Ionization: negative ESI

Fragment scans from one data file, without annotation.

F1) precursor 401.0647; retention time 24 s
peak|M/Z|Relative intensity
1|110.140|40
2|125.915|42
3|130.984|40
4|137.072|40
5|158.979|62
6|175.074|49
7|183.018|100

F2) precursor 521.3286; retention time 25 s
peak|M/Z|Relative intensity
1|59.014|16
2|71.014|7
3|75.009|17
4|83.024|3
5|89.024|18
6|101.024|6
7|103.051|3
8|119.035|4
9|124.011|3
10|136.088|3
11|143.035|3
12|161.046|10
13|179.056|100
14|180.060|4
15|180.078|3
16|181.944|3
17|341.108|13
18|480.171|3

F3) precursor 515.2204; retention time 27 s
peak|M/Z|Relative intensity
1|59.014|5
2|71.014|2
3|89.024|6
4|113.024|2
5|119.035|2
6|131.083|100
7|132.086|3
8|156.078|7
9|173.105|95
10|174.108|4
11|179.056|3
12|341.108|7

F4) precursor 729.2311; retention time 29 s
peak|M/Z|Relative intensity
1|89.024|28
2|101.024|13
3|113.024|11
4|119.035|15
5|143.035|4
6|149.046|2
7|161.046|5
8|179.056|23
9|341.108|100
10|342.111|8

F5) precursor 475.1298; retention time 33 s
peak|M/Z|Relative intensity
1|71.014|8
2|72.993|2
3|115.004|33
4|115.005|7
5|133.013|36
6|133.014|100
7|133.015|56
8|134.018|2

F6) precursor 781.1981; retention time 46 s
peak|M/Z|Relative intensity
1|96.960|100
2|96.970|36
3|439.087|2

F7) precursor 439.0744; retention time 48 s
peak|M/Z|Relative intensity
1|78.959|3
2|96.960|100
3|96.969|15

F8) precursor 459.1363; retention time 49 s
peak|M/Z|Relative intensity
1|73.030|28
2|99.009|3
3|117.019|100
4|117.021|30
5|118.023|3

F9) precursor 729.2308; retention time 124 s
peak|M/Z|Relative intensity
1|85.030|5
2|89.024|27
3|101.024|15
4|113.024|12
5|119.035|12
6|143.035|4
7|161.046|5
8|179.056|20
9|341.108|100
10|342.111|9

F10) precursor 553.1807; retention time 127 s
peak|M/Z|Relative intensity
1|96.960|40
2|211.064|100
3|212.068|4

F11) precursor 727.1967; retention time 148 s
peak|M/Z|Relative intensity
1|85.029|100
2|86.033|3
3|111.009|3
4|129.019|10
5|134.037|2
6|147.030|16
7|173.009|2
8|191.019|35
9|193.051|3
10|209.030|9
11|385.077|3

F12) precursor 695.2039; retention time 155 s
peak|M/Z|Relative intensity
1|191.056|100
2|192.060|4
3|353.087|4
